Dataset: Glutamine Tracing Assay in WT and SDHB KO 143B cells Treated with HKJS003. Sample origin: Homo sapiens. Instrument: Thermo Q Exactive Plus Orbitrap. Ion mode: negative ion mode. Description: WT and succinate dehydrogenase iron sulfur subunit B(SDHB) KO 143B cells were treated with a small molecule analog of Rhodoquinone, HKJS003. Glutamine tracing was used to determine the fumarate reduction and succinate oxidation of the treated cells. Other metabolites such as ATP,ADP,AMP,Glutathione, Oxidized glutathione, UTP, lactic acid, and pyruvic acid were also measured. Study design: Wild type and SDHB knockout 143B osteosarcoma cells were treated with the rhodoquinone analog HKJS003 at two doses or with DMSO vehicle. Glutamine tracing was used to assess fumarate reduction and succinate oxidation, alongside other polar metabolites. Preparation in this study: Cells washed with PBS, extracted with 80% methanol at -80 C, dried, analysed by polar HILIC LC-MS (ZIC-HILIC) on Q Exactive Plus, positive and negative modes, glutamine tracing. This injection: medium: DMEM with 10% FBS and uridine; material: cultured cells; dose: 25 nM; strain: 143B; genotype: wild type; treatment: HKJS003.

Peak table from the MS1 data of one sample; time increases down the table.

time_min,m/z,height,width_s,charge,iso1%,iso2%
8.21,286.061,2.4e5,10,1,7,-
8.21,123.961,1.5e5,7,-,-,-
8.21,81.952,1.2e5,8,-,-,-
8.21,382.104,1.0e5,7,-,-,-
8.21,238.128,9.5e4,6,-,-,-
8.21,245.078,7.7e4,10,-,-,-
8.21,232.102,6.4e4,10,-,-,-
8.21,233.104,5.9e4,6,-,-,-
8.22,464.141,9.5e4,10,-,-,-
8.24,219.064,3.1e5,13,-,-,-
8.24,146.058,2.8e5,10,-,-,-
8.24,168.043,2.5e5,18,-,-,-
8.24,133.064,2.4e5,8,-,-,-
8.24,103.047,2.2e5,16,-,-,-
8.24,392.158,1.3e5,11,-,-,-
8.24,364.092,1.1e5,11,-,-,-
8.24,315.044,1.1e5,16,-,-,-
8.24,382.049,1.1e5,9,-,-,-
8.24,106.980,1.1e5,11,-,-,-
8.24,155.107,1.0e5,26,-,-,-
8.24,159.102,9.9e4,21,-,-,-
8.24,222.079,9.3e4,10,-,-,-
8.24,446.067,8.7e4,13,-,-,-
8.24,227.001,6.8e4,3,-,-,-
8.24,279.233,5.6e4,4,-,-,-
8.24,447.126,9.3e4,10,-,-,-
8.24,340.122,8.4e4,10,-,-,-
8.24,309.110,7.9e4,20,-,-,-
8.26,277.088,2.9e5,11,-,-,-
8.26,221.077,2.1e5,11,-,-,-
8.26,222.074,1.7e5,10,-,-,-
8.26,149.068,1.4e5,6,-,-,-
8.26,273.000,1.2e5,14,-,-,-
8.26,77.027,1.2e5,7,-,-,-
8.26,363.161,1.2e5,16,-,-,-
8.26,326.131,1.2e5,23,-,-,-
8.26,190.028,1.1e5,7,-,-,-
8.26,195.033,1.1e5,7,-,-,-
8.26,515.151,1.0e5,16,-,-,-
8.26,236.096,9.5e4,16,-,-,-
8.26,213.149,9.3e4,6,-,-,-
8.26,327.124,8.0e4,11,-,-,-
8.26,424.072,7.2e4,11,-,-,-
8.26,298.142,7.2e4,11,-,-,-
8.26,255.197,6.0e4,4,-,-,-
8.26,349.047,5.9e4,14,-,-,-
8.26,516.148,6.4e4,14,-,-,-
8.26,418.001,6.0e4,13,-,-,-
8.28,89.055,4.0e5,14,-,-,-
8.28,153.078,3.1e5,11,-,-,-
8.28,108.011,3.0e5,16,-,-,-
8.28,150.078,2.7e5,11,-,-,-
8.28,103.034,2.5e5,20,-,-,-
8.28,464.179,2.3e5,20,-,-,-
8.28,105.063,2.0e5,14,-,-,-
8.28,361.073,1.9e5,8,-,-,-
8.28,131.090,1.7e5,60,-,-,-
8.28,150.071,1.7e5,11,-,-,-
8.28,155.045,1.1e5,6,-,-,-
8.28,223.078,9.8e4,4,-,-,-
8.28,255.240,9.7e4,6,-,-,-
8.28,486.088,9.3e4,8,1,43,47
8.28,430.955,7.1e4,4,-,-,-
8.28,496.180,6.8e4,16,-,-,-
8.28,299.259,6.7e4,8,-,-,-
8.28,284.062,6.5e4,6,-,-,-
8.28,270.066,6.4e4,4,-,-,-
8.28,229.073,5.9e4,4,-,-,-
8.31,125.003,3.3e5,13,-,-,-
8.31,815.183,2.9e5,11,-,-,-
8.31,127.014,1.1e5,34,-,-,-
8.31,452.137,1.1e5,16,-,-,-
8.31,837.165,1.1e5,8,-,-,-
8.31,73.568,1.1e5,7,-,-,-
8.31,286.978,8.9e4,16,-,-,-
8.31,283.075,8.1e4,11,-,-,-
8.31,809.100,7.4e4,6,-,-,-
8.31,301.065,5.9e4,16,-,-,-
8.31,514.153,1.8e5,12,-,-,-
8.31,542.059,1.3e5,13,-,-,-
8.33,787.118,3.3e5,11,1,39,-
8.33,87.039,3.2e5,16,-,-,-
8.33,152.054,2.6e5,13,-,-,-
8.33,320.124,1.3e5,21,-,-,-
8.33,507.151,1.2e5,17,-,-,-
8.33,275.089,1.1e5,10,-,-,-
8.33,99.044,1.1e5,21,-,-,-
8.33,153.091,9.1e4,8,-,-,-
8.33,137.986,7.8e4,14,-,-,-
8.33,231.089,7.4e4,14,-,-,-
8.33,665.097,6.9e4,11,1,32,-
8.33,375.950,5.9e4,11,-,-,-
8.35,129.031,3.7e5,7,-,-,-
8.35,183.067,2.7e5,26,-,-,-
8.35,117.020,2.0e5,13,-,-,-
8.35,107.037,1.6e5,10,-,-,-
8.35,200.057,1.5e5,20,-,-,-
8.35,192.052,1.4e5,10,-,-,-
8.35,199.133,1.3e5,20,-,-,-
8.35,199.062,1.3e5,17,-,-,-
